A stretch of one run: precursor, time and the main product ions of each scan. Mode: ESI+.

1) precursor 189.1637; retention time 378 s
75.873 5
79.055 13
81.071 70
91.055 60
93.070 39
95.086 110
105.070 73
107.086 121
109.101 47
119.086 139
121.101 32
123.117 6
133.101 254
135.116 6
147.117 124
161.132 83
189.164 999

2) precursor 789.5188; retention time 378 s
87.045 25
89.060 141
117.091 11
131.070 10
133.086 150
175.097 11
177.112 51
199.169 999
243.195 27
331.248 23

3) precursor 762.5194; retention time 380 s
87.045 19
89.060 145
133.086 137
177.112 49
199.169 999
221.138 13
243.195 29
331.247 29
745.493 80
762.520 217

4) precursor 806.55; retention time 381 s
87.045 33
89.060 161
95.086 10
117.091 13
131.070 10
133.086 149
175.096 11
177.112 54
199.169 999
221.138 19
243.195 28
309.221 16
331.248 28
369.244 21
429.264 15
489.285 11
549.306 10
789.519 74
806.546 267

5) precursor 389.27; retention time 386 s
89.060 10
145.101 49
147.117 145
159.117 11
161.132 26
165.128 34
199.148 24
199.169 55
211.148 20
229.158 20
307.241 67
325.252 735
335.236 91
353.247 273
371.258 999
389.268 111

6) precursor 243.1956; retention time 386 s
81.070 131
83.086 72
95.086 233
97.102 92
107.086 30
109.102 163
111.117 24
119.086 28
121.101 22
123.117 141
133.101 57
137.096 39
147.117 34
151.112 32
161.133 21
165.164 56
179.179 69
183.174 55
189.164 236
197.190 999
207.174 176
225.185 349

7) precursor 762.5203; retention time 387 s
81.070 12
87.045 26
89.060 175
95.086 12
133.086 152
171.117 11
177.112 63
185.132 13
199.169 999
221.137 14
243.195 29
325.216 71
331.247 30
385.237 73
445.257 39
505.281 21
625.328 30
685.340 29
745.494 75
762.520 242

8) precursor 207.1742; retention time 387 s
81.071 118
83.086 34
93.070 74
95.086 200
107.086 97
109.102 135
115.964 126
119.086 121
121.101 100
123.117 97
125.096 30
133.102 163
133.975 34
135.117 95
137.096 75
147.117 80
149.132 40
161.132 43
163.148 31
184.002 32
189.164 613
207.174 999

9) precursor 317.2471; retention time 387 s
81.034 238
81.070 77
83.086 98
85.029 29
93.070 73
95.050 40
95.086 124
99.081 32
109.101 102
111.081 35
113.096 33
121.102 48
123.117 79
131.086 36
133.101 66
135.117 59
147.116 60
149.096 30
149.132 32
193.122 228
299.235 129
317.247 999

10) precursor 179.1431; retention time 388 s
79.055 32
81.070 138
83.050 28
91.055 62
93.070 98
95.086 251
97.065 39
105.070 106
107.086 70
109.065 25
109.102 32
111.081 16
119.086 231
121.101 107
123.081 29
123.117 18
133.101 151
135.117 189
137.132 24
155.975 16
161.132 759
179.143 999

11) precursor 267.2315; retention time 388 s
81.070 700
83.086 216
87.045 158
93.070 188
95.086 999
97.102 160
98.985 418
107.086 193
109.101 695
121.101 340
123.117 282
133.101 152
135.117 532
137.132 109
147.117 115
149.133 514
175.148 115
185.153 133
207.174 99
231.210 219
249.221 383
267.232 945

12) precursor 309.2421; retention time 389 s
79.055 292
81.070 852
83.086 183
91.055 114
93.070 495
95.086 999
97.065 60
97.102 98
105.070 75
107.086 369
109.101 414
119.086 76
121.101 431
123.117 116
133.101 93
135.117 397
147.117 52
149.132 212
175.149 44
193.122 107
249.221 125
291.196 86

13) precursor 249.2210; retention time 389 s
79.055 48
81.070 349
83.086 74
93.070 108
95.086 385
97.102 59
105.070 39
107.086 99
109.101 308
119.086 49
121.102 182
123.117 75
133.101 63
135.117 329
147.117 63
149.133 263
161.132 65
163.149 41
175.148 60
189.163 46
231.210 144
249.221 999

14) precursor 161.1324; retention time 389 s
79.055 15
81.070 69
91.055 149
93.070 65
95.086 13
105.070 252
107.086 14
117.071 17
119.086 475
133.101 387
159.116 12
161.132 999

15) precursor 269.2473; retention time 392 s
79.055 138
81.070 611
83.086 215
87.045 698
93.070 239
95.086 849
97.102 250
101.060 346
107.086 265
109.101 473
111.117 133
121.101 999
123.117 258
135.117 875
137.132 206
149.132 341
151.148 153
191.179 485
209.190 185
233.226 544
251.237 175
269.247 729

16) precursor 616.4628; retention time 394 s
85.102 190
87.045 92
89.060 999
99.117 45
117.091 66
131.070 50
133.086 909
141.164 70
175.096 29
177.112 396
221.138 114
227.201 28
229.216 28
265.164 34
273.242 71
283.175 49
327.201 28
371.227 32
415.253 38
459.280 218
599.436 429
616.463 639

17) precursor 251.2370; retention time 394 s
79.055 96
81.070 546
83.086 158
85.065 62
93.070 145
95.086 654
97.065 93
97.102 139
107.086 174
109.101 364
111.117 74
121.101 642
123.117 242
135.117 489
137.133 210
149.132 195
151.148 106
163.149 87
191.180 150
233.191 77
233.226 484
251.237 999

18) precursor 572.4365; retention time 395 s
85.102 178
87.045 59
89.060 999
99.117 36
117.091 57
131.070 32
133.086 896
141.164 72
175.097 23
177.112 356
221.138 119
229.216 45
239.149 30
265.164 27
273.242 83
283.175 51
309.190 25
327.201 47
371.227 42
415.253 323
555.410 502
572.436 532

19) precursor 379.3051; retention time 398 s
83.086 14
85.102 166
87.044 16
89.060 999
99.117 25
107.071 23
133.086 910
141.164 26
151.096 83
177.112 179
185.190 10
195.123 71
221.138 20
229.216 23
239.149 918
273.243 13
379.305 210

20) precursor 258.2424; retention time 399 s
90.055 6
212.237 32
230.248 520
240.232 213
258.242 999

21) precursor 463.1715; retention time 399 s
87.044 26
89.060 82
121.065 28
133.086 81
177.112 29
223.170 28
225.185 43
227.201 120
289.216 33
349.236 37
381.116 48
395.096 25
397.113 179
399.128 174
409.310 33
417.139 999
422.145 172
427.320 39
435.150 949
440.155 832
445.334 49
458.165 278

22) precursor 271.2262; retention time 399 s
81.070 320
83.086 121
85.065 53
95.086 999
97.102 161
99.081 97
109.101 384
111.117 111
121.101 54
123.117 99
133.101 57
135.117 78
147.117 69
151.148 626
161.132 68
165.127 51
207.211 68
217.195 194
225.221 115
235.205 132
253.216 68
271.227 682

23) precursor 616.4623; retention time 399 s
85.102 212
87.045 113
89.060 999
95.086 66
99.117 34
117.091 94
131.070 51
133.086 880
141.164 54
175.096 43
177.112 393
185.190 35
221.138 114
229.216 104
265.164 36
273.242 122
283.175 48
419.261 52
459.280 178
539.302 36
599.436 538
616.463 689

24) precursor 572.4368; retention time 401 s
83.086 24
85.102 196
87.045 72
89.060 999
99.117 26
117.091 77
131.070 46
133.086 818
141.164 60
177.112 359
185.190 34
221.138 101
229.216 101
265.164 23
273.242 110
283.175 45
309.191 26
327.201 39
371.225 27
415.253 199
555.410 542
572.436 500

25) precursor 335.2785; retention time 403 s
83.086 21
85.102 215
89.060 999
99.117 23
107.071 88
133.086 576
141.164 30
151.096 85
177.112 150
185.190 24
195.123 818
229.216 62
247.206 20
335.279 454

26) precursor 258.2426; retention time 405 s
212.237 27
230.248 958
240.232 333
258.243 999

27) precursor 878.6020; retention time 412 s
87.045 32
89.060 178
117.091 12
131.070 14
133.086 157
175.096 10
177.112 60
221.138 12
227.200 999
271.226 29
359.279 27
861.576 58
878.603 225

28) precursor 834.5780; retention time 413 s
87.045 23
89.060 157
117.091 10
133.086 152
177.112 60
221.138 13
227.200 999
271.226 25
359.279 28
817.551 66
834.577 232

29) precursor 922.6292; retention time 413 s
87.045 34
89.060 179
117.091 13
131.070 13
133.086 168
175.096 12
177.112 62
221.138 12
227.200 999
271.226 30
359.279 27
905.602 54
922.630 247

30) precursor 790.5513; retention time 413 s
87.045 19
89.060 146
133.086 145
177.112 56
221.138 12
227.200 999
271.227 27
359.279 24
773.524 64
790.551 204

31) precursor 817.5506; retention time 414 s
87.045 22
89.060 155
131.070 11
133.086 142
177.112 51
221.138 10
227.200 999
271.227 29
359.279 20
817.556 12

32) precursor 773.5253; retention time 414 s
87.045 20
89.060 141
131.070 10
133.086 138
177.112 50
227.200 999
271.226 24
359.279 16
773.526 11

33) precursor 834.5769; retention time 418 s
87.045 24
89.060 153
131.070 10
133.086 152
177.112 58
221.138 13
227.200 999
271.226 29
359.279 32
817.551 77
834.577 255

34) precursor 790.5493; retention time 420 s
87.044 19
89.060 149
133.086 137
177.112 49
221.138 13
227.200 999
271.226 25
359.279 22
773.524 64
790.551 180

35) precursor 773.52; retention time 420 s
87.044 21
89.060 146
133.086 135
177.112 47
227.200 999
271.226 26
359.279 15
773.523 13

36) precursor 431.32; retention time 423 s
81.071 13
85.065 26
87.045 22
89.060 129
95.086 28
109.102 12
113.060 46
133.086 104
143.107 19
157.102 14
159.116 16
161.132 35
177.112 34
227.200 451
228.203 29
253.195 151
271.205 999
283.242 14
355.262 125
395.287 28
395.332 16
413.303 613

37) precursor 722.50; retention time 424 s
85.102 151
87.045 229
89.060 818
121.065 76
131.070 135
133.086 826
147.080 59
149.096 38
165.091 86
175.096 93
177.112 339
191.107 47
209.117 41
221.138 82
247.205 191
273.221 56
291.231 365
317.247 37
335.257 108
579.337 43
705.478 435
722.509 999

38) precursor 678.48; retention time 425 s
85.102 162
87.045 233
89.060 934
121.065 105
131.070 131
133.086 913
147.080 75
165.091 122
175.097 108
177.112 367
209.117 68
211.133 49
221.138 101
235.133 49
247.205 250
273.221 64
291.231 435
317.247 51
335.258 138
535.310 77
661.452 674
678.485 999

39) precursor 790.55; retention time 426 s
87.045 20
89.060 144
133.086 141
177.112 53
221.138 13
227.200 999
271.227 24
306.279 11
359.279 26
773.524 75
790.552 234

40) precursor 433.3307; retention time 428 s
85.065 18
113.060 30
121.101 11
143.107 23
145.101 10
147.117 22
159.117 14
161.132 35
173.132 11
227.199 11
255.210 210
273.221 999
285.257 11
357.278 104
397.308 20
415.320 585
433.331 624

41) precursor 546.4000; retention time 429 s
85.102 140
87.045 96
89.060 637
121.065 180
131.070 38
133.086 708
147.080 62
165.091 200
177.112 285
191.106 34
209.117 150
211.133 44
221.138 62
247.205 199
289.252 44
291.231 414
315.180 53
335.257 150
359.206 36
403.232 400
529.373 999
546.400 458

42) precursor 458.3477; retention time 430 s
85.102 91
87.045 30
89.060 329
93.070 14
121.065 208
133.086 359
147.080 36
163.111 10
165.091 240
177.112 95
209.117 117
221.138 15
227.128 40
247.205 81
271.154 24
275.109 11
276.114 11
291.231 129
315.180 999
335.257 30
441.321 767
458.346 88

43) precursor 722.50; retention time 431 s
85.102 144
87.045 334
89.060 999
121.065 96
131.070 168
133.086 959
147.080 92
149.096 50
165.091 120
175.097 112
177.112 402
191.106 38
209.117 40
219.122 40
221.138 85
247.205 195
255.159 52
273.220 46
291.231 414
335.258 124
579.337 56
705.477 538

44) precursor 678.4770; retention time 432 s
85.102 120
87.045 250
89.060 913
121.065 123
131.070 145
133.086 925
147.080 77
149.096 57
165.091 125
175.097 99
177.112 358
209.116 69
211.132 45
221.137 88
235.132 50
247.205 210
273.220 50
291.231 454
335.258 154
535.309 77
661.451 708
678.486 999

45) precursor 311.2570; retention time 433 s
79.055 81
81.070 765
83.086 207
93.070 119
95.086 999
97.065 25
97.102 179
107.086 124
109.101 418
111.117 58
121.101 380
123.117 195
135.117 299
137.132 121
149.132 126
151.148 67
163.148 44
177.163 22
233.226 131
251.236 118
293.248 36
311.258 36

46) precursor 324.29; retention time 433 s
81.070 153
83.086 115
85.102 135
95.086 179
97.102 119
109.101 123
121.101 118
123.117 94
125.096 74
135.117 145
139.112 109
149.132 156
153.127 100
163.148 126
167.143 85
177.164 96
247.242 442
265.252 643
283.263 379
306.279 107
307.263 126
324.290 999

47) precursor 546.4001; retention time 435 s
85.102 123
87.045 103
89.060 669
121.065 177
131.070 50
133.086 664
147.080 71
149.096 44
165.091 214
177.112 259
209.117 120
221.138 72
247.205 185
289.252 67
291.231 378
335.258 131
349.272 48
403.232 380
409.296 49
487.279 49
529.373 999
546.400 447

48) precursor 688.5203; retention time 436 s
85.102 161
87.045 88
89.060 999
97.101 48
99.117 35
111.117 42
117.091 119
131.070 46
133.086 779
161.117 46
169.195 40
175.096 34
177.112 335
213.221 35
221.138 98
257.247 181
283.175 42
301.273 135
309.190 33
503.305 55
671.493 444
688.520 825

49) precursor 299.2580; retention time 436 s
81.070 205
83.086 305
95.086 397
97.102 358
99.081 135
109.101 312
111.117 233
121.101 64
123.117 244
125.133 86
135.117 71
137.132 80
149.132 86
163.148 74
179.179 213
189.163 61
193.159 63
245.226 186
253.252 115
263.237 245
281.247 137
299.258 999

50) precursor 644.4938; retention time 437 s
85.102 150
87.045 77
89.060 999
97.102 46
99.117 43
111.117 43
117.091 111
131.070 38
133.086 767
161.117 34
169.195 37
175.096 27
177.112 328
213.221 36
221.138 91
257.247 183
265.164 27
283.175 38
301.273 138
459.279 78
627.467 514
644.494 761

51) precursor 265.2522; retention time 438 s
81.070 118
83.086 121
85.102 24
93.070 32
95.086 164
97.102 156
107.086 42
109.101 115
111.117 91
121.101 142
123.117 69
125.132 27
135.117 153
137.132 49
149.132 117
151.148 42
163.148 91
165.164 43
177.164 49
191.179 44
247.242 445
265.252 999

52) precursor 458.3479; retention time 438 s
81.070 16
85.102 88
87.044 54
89.060 415
95.086 14
109.101 13
121.065 216
133.086 447
147.080 45
165.091 256
177.112 102
209.117 102
221.138 14
227.128 35
247.205 76
271.153 20
291.231 127
315.180 999
325.272 53
335.258 29
441.320 746
458.346 142

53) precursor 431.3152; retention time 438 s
85.065 25
113.060 43
143.106 19
159.116 12
161.132 34
253.195 117
271.205 999
283.242 11
355.263 123
395.294 26
413.304 658
431.315 530

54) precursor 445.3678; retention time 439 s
81.070 79
83.086 48
85.102 71
93.070 53
95.086 120
97.102 53
109.101 47
111.117 54
135.117 61
145.101 49
191.106 50
275.273 78
287.201 50
333.278 92
361.309 48
367.335 98
381.351 128
385.346 108
399.362 74
409.346 290
427.357 601
445.368 999

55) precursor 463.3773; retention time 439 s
81.070 90
85.102 94
89.060 135
95.086 116
123.117 70
133.086 97
135.117 75
163.148 62
177.112 59
205.195 87
206.198 129
275.273 91
333.279 139
361.311 69
367.336 73
381.351 232
385.347 93
391.335 67
399.362 96
409.346 425
427.357 790
445.368 999

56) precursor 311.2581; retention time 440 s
79.055 105
81.070 761
83.086 226
89.060 27
93.070 114
95.086 999
97.102 156
107.086 116
109.101 439
111.117 68
121.101 405
123.117 217
135.117 272
137.132 133
149.133 139
151.148 64
163.149 28
177.164 48
233.225 136
251.238 96
293.247 53
311.258 108

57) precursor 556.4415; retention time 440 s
85.102 159
87.045 57
89.060 999
97.102 47
99.117 43
111.117 51
117.091 93
131.070 28
133.086 777
169.195 39
177.112 354
213.221 41
221.138 84
257.247 200
283.175 54
301.273 124
327.201 41
371.227 163
451.362 26
495.389 31
539.415 811
556.441 517

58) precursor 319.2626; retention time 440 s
81.070 166
87.045 410
93.070 126
95.050 114
95.086 165
105.070 87
109.101 86
113.060 999
121.101 159
133.101 125
135.117 139
145.101 75
147.116 91
163.148 97
175.148 76
183.138 139
219.210 94
223.169 125
245.226 224
283.241 110
301.252 118
319.263 360

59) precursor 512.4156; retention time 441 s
85.102 146
87.045 27
89.060 898
97.102 41
99.117 36
111.117 37
113.133 24
117.091 67
133.086 714
169.195 34
177.112 282
213.221 34
221.138 67
239.149 33
257.247 178
283.174 51
301.273 120
327.201 216
407.334 31
451.362 27
495.389 999
512.415 343

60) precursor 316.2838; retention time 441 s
81.070 56
83.086 71
95.086 39
97.102 110
109.101 41
111.117 75
123.117 62
125.133 35
133.101 25
141.127 125
151.111 22
161.132 28
163.148 25
165.127 27
179.143 29
179.179 23
207.174 21
245.226 116
253.252 60
263.237 160
281.247 92
299.258 999

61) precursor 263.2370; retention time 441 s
81.070 140
93.070 38
95.086 184
105.070 41
107.086 78
109.101 136
119.086 51
121.101 105
123.117 116
133.101 93
135.117 60
137.132 47
141.127 65
147.117 80
149.133 65
161.132 90
163.148 70
165.163 44
175.148 65
179.179 54
245.226 497
263.237 999

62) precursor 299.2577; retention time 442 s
81.070 288
83.086 320
95.086 238
97.102 416
107.086 136
109.101 192
111.117 269
121.101 99
123.117 256
125.133 117
133.101 136
141.127 603
147.117 119
149.133 94
161.132 94
175.148 97
193.159 94
245.226 384
253.252 256
263.237 414
281.247 192
299.258 999

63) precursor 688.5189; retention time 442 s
85.102 152
87.045 112
89.060 999
97.102 43
99.117 30
111.117 36
117.091 125
131.070 50
133.086 760
161.117 49
169.195 35
175.096 28
177.112 319
213.221 27
221.138 89
257.247 149
265.165 31
283.175 44
301.273 122
503.306 44
671.494 403
688.521 709

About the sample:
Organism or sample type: Homo sapiens
Acquired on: Q Exactive
Study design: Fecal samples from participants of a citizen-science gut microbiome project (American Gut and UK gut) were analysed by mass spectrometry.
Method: Q Exactive
Material: feces
Project: AMG SeedGrant
Keywords: fecal, American gut, uk gut
Repository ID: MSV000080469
